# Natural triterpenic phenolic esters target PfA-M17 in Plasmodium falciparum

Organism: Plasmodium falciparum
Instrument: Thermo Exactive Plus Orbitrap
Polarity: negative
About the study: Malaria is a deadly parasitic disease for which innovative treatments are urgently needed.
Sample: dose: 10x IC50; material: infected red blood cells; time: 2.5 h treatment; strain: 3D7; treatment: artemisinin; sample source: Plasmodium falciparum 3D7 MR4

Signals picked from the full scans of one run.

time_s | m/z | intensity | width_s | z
90 | 215.032 | 6.0e5 | 13 | 1
90 | 131.046 | 2.4e6 | 9 | -
91 | 130.051 | 1.7e6 | 9 | -
91 | 88.040 | 1.1e6 | 7 | -
93 | 154.062 | 1.3e6 | 14 | 1
93 | 89.024 | 1.1e6 | 2 | -
93 | 116.928 | 7.0e5 | 6 | -
96 | 116.071 | 2.1e6 | 2 | -
96 | 222.014 | 1.4e6 | 11 | -
96 | 324.082 | 1.4e6 | 12 | 1
98 | 156.990 | 2.7e6 | 9 | -
99 | 387.117 | 1.4e6 | 8 | 1
99 | 96.969 | 5.9e5 | 14 | -
99 | 296.134 | 4.1e6 | 6 | 1
99 | 299.137 | 2.3e6 | 6 | 1
99 | 211.001 | 1.7e6 | 9 | 1
99 | 271.022 | 1.2e6 | 9 | 1
100 | 116.928 | 1.2e6 | 8 | -
100 | 376.152 | 8.7e5 | 6 | 1
101 | 255.132 | 3.5e6 | 5 | 1
101 | 214.048 | 7.8e5 | 8 | 1
102 | 280.077 | 1.6e6 | 8 | 1
102 | 128.071 | 1.1e6 | 2 | -
102 | 96.969 | 6.8e5 | 13 | -
103 | 362.080 | 5.8e5 | 9 | 1
104 | 156.990 | 3.8e6 | 5 | -
106 | 210.074 | 3.3e6 | 7 | 1
106 | 116.928 | 1.3e6 | 6 | -
107 | 292.077 | 8.6e5 | 7 | 1
109 | 119.035 | 6.8e5 | 5 | -
110 | 87.045 | 5.2e6 | 4 | -
110 | 305.023 | 3.7e6 | 16 | 1
110 | 387.026 | 1.2e6 | 13 | -
110 | 320.996 | 1.1e6 | 17 | 1
111 | 168.066 | 1.6e6 | 3 | -
111 | 238.993 | 9.1e5 | 21 | -
111 | 224.023 | 6.5e5 | 20 | 1
112 | 156.990 | 4.3e6 | 27 | -
112 | 140.012 | 7.6e5 | 8 | -
113 | 87.045 | 5.4e6 | 3 | -
114 | 179.056 | 1.4e6 | 21 | -
114 | 119.035 | 7.1e5 | 5 | -
119 | 96.969 | 6.9e5 | 5 | -
121 | 253.086 | 4.4e6 | 4 | 1
121 | 174.956 | 7.6e5 | 33 | -
123 | 116.928 | 1.9e6 | 3 | -
123 | 319.076 | 1.1e6 | 5 | 1
123 | 312.050 | 9.7e5 | 9 | 1
123 | 328.107 | 6.8e5 | 6 | 1
124 | 96.969 | 7.4e5 | 4 | -
124 | 119.035 | 6.6e5 | 7 | -
124 | 246.020 | 5.9e5 | 8 | 1
124 | 409.099 | 2.1e6 | 14 | -
125 | 149.047 | 1.5e6 | 4 | -
131 | 119.035 | 6.4e5 | 10 | -
134 | 156.990 | 3.0e6 | 13 | -
135 | 116.928 | 2.0e6 | 2 | -
135 | 96.969 | 8.1e5 | 11 | -
139 | 116.928 | 2.1e6 | 3 | -
139 | 203.067 | 1.1e6 | 4 | 1
141 | 119.035 | 6.2e5 | 8 | -
142 | 333.049 | 1.2e6 | 5 | 1
144 | 217.003 | 1.2e6 | 26 | 1
144 | 119.035 | 6.0e5 | 3 | -
145 | 260.088 | 5.4e5 | 7 | 1
146 | 119.035 | 6.0e5 | 23 | -
147 | 189.051 | 5.6e6 | 4 | -
148 | 156.990 | 2.2e6 | 8 | -
148 | 271.054 | 6.7e5 | 7 | 1
148 | 130.087 | 6.4e5 | 2 | -
148 | 155.001 | 6.0e5 | 8 | -
148 | 96.969 | 8.9e5 | 12 | -
151 | 219.062 | 7.5e5 | 4 | -
151 | 294.093 | 7.3e5 | 4 | 1
152 | 246.073 | 9.6e5 | 6 | 1
153 | 406.163 | 5.4e5 | 6 | 1
154 | 261.181 | 3.0e6 | 3 | 1
155 | 219.062 | 1.1e6 | 4 | 1
156 | 261.181 | 3.6e6 | 5 | 1
156 | 174.956 | 1.5e6 | 22 | -
156 | 226.075 | 1.2e6 | 3 | 1
156 | 299.137 | 6.8e5 | 6 | 1
156 | 310.150 | 6.2e5 | 10 | 1
156 | 87.045 | 5.0e6 | 5 | -
156 | 237.091 | 2.0e6 | 12 | -
156 | 228.064 | 7.5e5 | 8 | -
156 | 436.240 | 6.7e5 | 6 | 1
157 | 146.045 | 5.5e5 | 2 | -
158 | 96.969 | 7.8e5 | 8 | -
158 | 228.064 | 7.1e5 | 5 | 1
159 | 156.990 | 1.0e6 | 4 | -
160 | 87.045 | 4.5e6 | 4 | -
161 | 128.035 | 2.3e6 | 2 | -
161 | 217.002 | 7.0e5 | 5 | -
161 | 150.042 | 2.4e6 | 4 | 1
161 | 299.122 | 1.5e6 | 7 | 1
161 | 160.935 | 7.5e5 | 2 | -
163 | 141.017 | 4.6e6 | 3 | -
163 | 116.928 | 3.9e6 | 4 | -
163 | 228.049 | 2.2e6 | 5 | 1
163 | 168.027 | 1.0e6 | 4 | 1
164 | 245.971 | 1.1e6 | 3 | -
165 | 116.928 | 4.0e6 | 3 | -
165 | 337.062 | 9.9e5 | 13 | -
165 | 331.054 | 9.7e5 | 13 | -
165 | 484.115 | 5.8e5 | 11 | 1
166 | 102.056 | 2.0e6 | 4 | -
167 | 87.045 | 5.5e6 | 7 | -
167 | 243.098 | 1.4e6 | 4 | -
168 | 245.970 | 1.5e6 | 8 | -
168 | 181.069 | 1.3e6 | 2 | -
168 | 243.098 | 1.5e6 | 4 | 1
168 | 261.181 | 7.0e5 | 5 | 1
168 | 119.035 | 6.7e5 | 3 | -
169 | 102.056 | 2.3e6 | 2 | -
169 | 146.095 | 1.1e6 | 3 | -
169 | 146.020 | 5.4e5 | 3 | -
169 | 116.928 | 4.0e6 | 7 | -
172 | 148.049 | 5.5e6 | 6 | -
172 | 145.996 | 1.5e6 | 5 | -
173 | 146.042 | 3.7e6 | 2 | -
173 | 141.017 | 9.5e5 | 9 | -
173 | 119.035 | 7.1e5 | 14 | -
173 | 146.027 | 5.7e5 | 8 | -
173 | 146.095 | 1.4e6 | 3 | -
173 | 134.047 | 5.4e5 | 6 | -
174 | 245.970 | 1.4e6 | 2 | -
174 | 146.061 | 6.6e5 | 11 | -
175 | 146.033 | 1.8e6 | 3 | 1
175 | 146.057 | 7.6e5 | 5 | 1
175 | 146.055 | 7.2e5 | 11 | 1
176 | 102.056 | 4.6e6 | 2 | 1
176 | 145.794 | 9.4e5 | 5 | 1
178 | 102.056 | 5.0e6 | 4 | -
178 | 183.970 | 7.8e5 | 23 | -
178 | 201.981 | 5.7e5 | 23 | -
179 | 135.031 | 5.8e5 | 2 | -
179 | 245.971 | 1.6e6 | 13 | -
179 | 145.794 | 8.3e5 | 2 | -
180 | 102.056 | 3.4e6 | 2 | -
180 | 146.058 | 1.5e6 | 3 | 1
180 | 146.033 | 1.1e6 | 9 | -
180 | 130.087 | 4.3e6 | 5 | -
180 | 102.056 | 3.8e6 | 5 | -
181 | 102.056 | 3.0e6 | 4 | -
183 | 87.045 | 5.4e6 | 5 | -
183 | 244.022 | 1.1e6 | 33 | -
184 | 87.045 | 4.6e6 | 2 | -
184 | 141.017 | 1.3e6 | 5 | -
185 | 129.038 | 7.3e5 | 4 | -
186 | 87.045 | 4.6e6 | 5 | -
186 | 130.087 | 2.5e6 | 2 | -
186 | 141.017 | 1.9e6 | 4 | -
186 | 174.956 | 8.2e5 | 3 | -
187 | 130.087 | 2.0e6 | 22 | -
188 | 168.027 | 7.2e5 | 3 | -
189 | 174.956 | 8.3e5 | 11 | -
190 | 116.928 | 2.5e6 | 4 | -
190 | 96.969 | 5.3e5 | 8 | -
191 | 168.027 | 9.7e5 | 3 | 1
192 | 96.969 | 5.9e5 | 4 | -
192 | 156.990 | 5.7e5 | 8 | -
192 | 87.045 | 4.3e6 | 4 | -
193 | 228.049 | 2.6e6 | 17 | 1
193 | 168.027 | 1.1e6 | 10 | -
193 | 160.935 | 7.2e5 | 3 | -
193 | 102.056 | 6.9e5 | 5 | -
195 | 87.045 | 4.7e6 | 4 | -
195 | 250.030 | 5.3e5 | 15 | 1
196 | 141.017 | 4.2e6 | 4 | -
197 | 116.928 | 2.4e6 | 9 | -
198 | 96.969 | 6.7e5 | 2 | -
200 | 141.017 | 5.2e6 | 7 | 1
200 | 373.209 | 3.3e6 | 7 | 1
200 | 132.030 | 1.0e6 | 2 | -
201 | 87.045 | 4.9e6 | 2 | -
201 | 116.928 | 2.4e6 | 14 | -
201 | 156.990 | 7.4e5 | 16 | -
201 | 174.956 | 7.4e5 | 3 | -
201 | 96.969 | 7.4e5 | 11 | -
201 | 155.001 | 6.4e5 | 19 | -
202 | 223.020 | 6.3e5 | 15 | 1
202 | 87.045 | 5.1e6 | 5 | -
203 | 87.045 | 5.0e6 | 4 | -
203 | 217.003 | 1.5e6 | 20 | 1
203 | 158.939 | 5.6e5 | 12 | -
204 | 96.969 | 7.0e5 | 5 | -
205 | 87.045 | 5.0e6 | 11 | -
205 | 137.040 | 7.7e5 | 3 | -
206 | 115.003 | 5.7e5 | 3 | -
207 | 160.935 | 7.1e5 | 16 | -
208 | 174.956 | 7.7e5 | 18 | -
208 | 301.065 | 5.5e5 | 9 | 1
208 | 96.969 | 6.3e5 | 6 | -
209 | 88.040 | 1.4e6 | 4 | -
209 | 147.049 | 5.3e5 | 4 | -
209 | 115.003 | 1.1e6 | 3 | -
210 | 134.034 | 6.1e5 | 5 | -
211 | 214.033 | 2.0e6 | 15 | 1
211 | 250.093 | 9.1e5 | 14 | 1
211 | 88.040 | 2.3e6 | 4 | -
212 | 130.087 | 6.5e5 | 4 | -
213 | 160.935 | 6.3e5 | 6 | -
213 | 116.928 | 1.9e6 | 3 | -
214 | 137.040 | 4.3e6 | 3 | -
214 | 88.040 | 2.6e6 | 2 | -
215 | 87.045 | 4.5e6 | 3 | 1
215 | 88.040 | 2.7e6 | 2 | -
215 | 134.034 | 9.2e5 | 4 | -
215 | 217.002 | 5.7e5 | 6 | -
216 | 114.019 | 5.4e5 | 3 | -
216 | 87.045 | 4.1e6 | 3 | -
218 | 115.003 | 1.9e6 | 3 | -
219 | 88.040 | 3.2e6 | 2 | -
220 | 137.040 | 5.4e6 | 3 | -
220 | 115.003 | 2.1e6 | 2 | -
220 | 87.045 | 4.3e6 | 5 | -
220 | 114.020 | 6.7e5 | 6 | -
222 | 88.040 | 3.8e6 | 3 | -
223 | 115.003 | 2.7e6 | 6 | -
223 | 382.173 | 2.2e6 | 8 | 1
223 | 88.040 | 4.1e6 | 4 | -
224 | 230.007 | 5.4e5 | 10 | -
225 | 265.067 | 2.1e6 | 9 | -
225 | 114.019 | 1.0e6 | 9 | 1
225 | 231.955 | 9.0e5 | 24 | -
225 | 119.035 | 5.6e5 | 10 | -
226 | 87.045 | 4.3e6 | 5 | -
226 | 115.004 | 2.7e6 | 4 | 1
226 | 114.020 | 1.0e6 | 3 | -
226 | 292.060 | 8.7e5 | 26 | 1
227 | 88.040 | 4.4e6 | 2 | 1
227 | 115.003 | 2.9e6 | 5 | -
227 | 265.067 | 2.3e6 | 9 | 1
229 | 116.928 | 1.7e6 | 4 | -
229 | 87.045 | 4.3e6 | 3 | 1
229 | 141.017 | 1.4e6 | 4 | -
230 | 88.040 | 4.4e6 | 3 | -
230 | 116.928 | 1.8e6 | 3 | -
230 | 174.956 | 7.1e5 | 7 | -
230 | 114.019 | 9.3e5 | 3 | -
231 | 115.003 | 2.5e6 | 3 | -
231 | 88.040 | 3.6e6 | 2 | -
231 | 115.003 | 2.1e6 | 2 | -
232 | 116.928 | 1.7e6 | 3 | -
233 | 88.040 | 3.3e6 | 7 | -
233 | 132.032 | 2.4e6 | 6 | -
237 | 87.045 | 4.5e6 | 6 | -
237 | 214.033 | 2.0e6 | 14 | -
237 | 116.928 | 1.9e6 | 8 | -
238 | 132.033 | 6.6e5 | 12 | -
238 | 96.969 | 5.4e5 | 4 | -
239 | 141.017 | 3.1e6 | 5 | -
239 | 171.041 | 1.5e6 | 12 | 1
239 | 146.045 | 1.5e6 | 11 | -
239 | 160.935 | 5.9e5 | 5 | -
240 | 87.045 | 4.5e6 | 7 | -
240 | 189.051 | 1.2e6 | 16 | 1
240 | 160.935 | 6.5e5 | 5 | -
243 | 87.045 | 4.2e6 | 4 | -
243 | 155.001 | 6.1e5 | 11 | -
244 | 88.040 | 6.6e5 | 6 | -
245 | 160.935 | 5.7e5 | 4 | -
245 | 146.046 | 1.5e6 | 12 | -
246 | 116.928 | 1.7e6 | 4 | -
248 | 96.969 | 7.6e5 | 13 | -
249 | 87.045 | 5.0e6 | 7 | -
250 | 87.045 | 4.9e6 | 2 | -
251 | 87.045 | 5.1e6 | 7 | -
251 | 146.046 | 1.3e6 | 2 | -
251 | 223.020 | 5.4e5 | 42 | -
253 | 341.146 | 1.7e6 | 7 | 1
253 | 228.062 | 7.8e5 | 23 | -
254 | 141.017 | 4.6e6 | 6 | -
254 | 246.073 | 2.6e6 | 23 | 1
254 | 96.969 | 7.7e5 | 10 | -
254 | 155.001 | 7.2e5 | 37 | -
255 | 132.030 | 5.0e6 | 11 | -
255 | 141.017 | 4.6e6 | 4 | -
257 | 219.077 | 9.6e5 | 8 | 1
258 | 87.045 | 5.3e6 | 4 | -
258 | 116.928 | 1.8e6 | 3 | -
258 | 431.178 | 6.4e5 | 8 | 1
258 | 119.035 | 6.0e5 | 5 | -
261 | 116.928 | 1.9e6 | 4 | -
263 | 87.045 | 5.4e6 | 5 | -
263 | 146.046 | 9.6e5 | 3 | -
263 | 360.116 | 9.0e5 | 23 | -
264 | 87.045 | 5.2e6 | 3 | -
264 | 116.928 | 1.8e6 | 6 | -
264 | 119.035 | 5.9e5 | 4 | -
266 | 132.030 | 2.1e6 | 4 | -
266 | 547.120 | 3.3e6 | 16 | 1
267 | 487.099 | 7.1e5 | 13 | -
269 | 116.928 | 1.8e6 | 3 | -
269 | 119.035 | 6.3e5 | 4 | -
269 | 87.045 | 5.5e6 | 6 | -
271 | 171.041 | 6.8e5 | 21 | -
271 | 192.033 | 5.8e5 | 14 | 1
271 | 141.017 | 4.7e6 | 3 | -
271 | 116.928 | 1.8e6 | 4 | -
272 | 87.045 | 5.6e6 | 3 | -
273 | 141.017 | 4.7e6 | 4 | -
275 | 87.045 | 5.6e6 | 3 | -
276 | 116.928 | 1.8e6 | 7 | -
276 | 96.969 | 8.3e5 | 20 | -
276 | 119.035 | 6.5e5 | 8 | -
277 | 87.045 | 5.4e6 | 3 | -
279 | 141.017 | 4.6e6 | 5 | -
279 | 87.045 | 5.5e6 | 2 | -
280 | 233.077 | 1.1e6 | 25 | 1
281 | 87.045 | 5.5e6 | 4 | -
281 | 96.970 | 7.6e5 | 2 | -
283 | 165.040 | 5.5e5 | 20 | 1
283 | 87.045 | 5.5e6 | 7 | -
284 | 119.035 | 6.6e5 | 14 | -
286 | 132.030 | 9.2e5 | 2 | -
286 | 96.970 | 6.9e5 | 2 | -
290 | 467.034 | 2.0e6 | 26 | 1
292 | 116.928 | 2.1e6 | 37 | -
292 | 119.035 | 6.7e5 | 6 | -
293 | 87.045 | 5.3e6 | 7 | -
300 | 87.045 | 5.5e6 | 4 | -
302 | 141.017 | 4.7e6 | 9 | -
302 | 290.099 | 1.7e6 | 17 | 1
309 | 179.056 | 4.8e6 | 16 | -
309 | 333.059 | 1.8e6 | 24 | 1
312 | 272.088 | 2.6e6 | 19 | 1
315 | 116.928 | 1.4e6 | 2 | -
316 | 384.098 | 9.4e5 | 10 | 1
317 | 116.928 | 1.5e6 | 5 | -
318 | 425.080 | 9.3e5 | 14 | 1
320 | 135.030 | 1.9e6 | 3 | -
321 | 258.038 | 2.6e6 | 31 | -
322 | 277.053 | 2.0e6 | 14 | 1
322 | 391.109 | 1.5e6 | 8 | 1
322 | 437.069 | 8.0e5 | 9 | 1
324 | 274.104 | 7.2e5 | 16 | -
325 | 475.125 | 1.1e6 | 8 | 1
325 | 242.015 | 7.2e5 | 31 | -
327 | 105.019 | 9.6e5 | 5 | 1
329 | 323.014 | 5.6e5 | 31 | 1
330 | 141.017 | 4.6e6 | 4 | -
330 | 176.056 | 1.9e6 | 6 | 1
331 | 116.928 | 1.4e6 | 2 | -
333 | 260.088 | 5.6e5 | 6 | 1
334 | 269.075 | 6.3e5 | 6 | 1
336 | 272.054 | 9.2e5 | 19 | 1
338 | 217.003 | 2.6e6 | 56 | -
338 | 116.928 | 1.5e6 | 3 | -
340 | 141.017 | 5.1e6 | 4 | -
341 | 141.017 | 5.2e6 | 3 | -
345 | 267.072 | 3.2e6 | 11 | 1
349 | 141.017 | 5.3e6 | 14 | -
349 | 249.978 | 9.0e5 | 116 | -
349 | 223.020 | 8.7e5 | 27 | -
349 | 201.025 | 7.4e5 | 57 | 1
349 | 155.001 | 7.2e5 | 9 | -
349 | 232.975 | 6.9e5 | 59 | -
350 | 418.832 | 7.7e5 | 54 | -
353 | 116.928 | 2.0e6 | 4 | -
354 | 178.972 | 3.8e6 | 9 | 1
355 | 140.976 | 1.5e6 | 5 | -
356 | 216.928 | 2.7e6 | 9 | -
356 | 174.947 | 1.2e6 | 8 | -
356 | 314.905 | 2.1e6 | 9 | -
356 | 160.935 | 7.9e5 | 7 | -
358 | 116.928 | 2.4e6 | 6 | -
358 | 194.941 | 7.7e5 | 7 | -
359 | 412.882 | 2.1e6 | 11 | -
359 | 196.894 | 1.8e6 | 6 | -
359 | 140.976 | 1.6e6 | 4 | -
359 | 195.050 | 1.8e6 | 5 | -
360 | 196.950 | 2.0e6 | 5 | -
361 | 196.894 | 2.0e6 | 3 | -
361 | 510.858 | 1.3e6 | 11 | -
361 | 174.946 | 1.1e6 | 38 | -
361 | 608.835 | 6.7e5 | 14 | -
361 | 116.928 | 2.8e6 | 3 | -
362 | 156.990 | 1.4e6 | 3 | -
363 | 119.035 | 7.8e5 | 4 | -
365 | 176.932 | 7.1e5 | 3 | -
365 | 98.974 | 2.3e6 | 5 | -
366 | 292.915 | 9.5e5 | 9 | -
366 | 119.035 | 8.8e5 | 3 | -
367 | 196.894 | 1.6e6 | 3 | -
367 | 98.974 | 2.4e6 | 3 | -
367 | 140.976 | 1.8e6 | 7 | -
367 | 292.913 | 6.6e5 | 3 | -
368 | 156.990 | 2.4e6 | 8 | -
369 | 158.925 | 1.0e6 | 8 | -
370 | 194.941 | 1.8e6 | 4 | -
370 | 176.931 | 6.2e5 | 3 | -
371 | 98.974 | 3.3e6 | 3 | -
371 | 96.959 | 7.3e5 | 5 | -
371 | 96.967 | 2.2e6 | 5 | -
371 | 140.976 | 2.2e6 | 3 | -
371 | 96.943 | 1.5e6 | 5 | -
371 | 119.035 | 1.1e6 | 12 | 1
371 | 96.978 | 8.5e5 | 2 | -
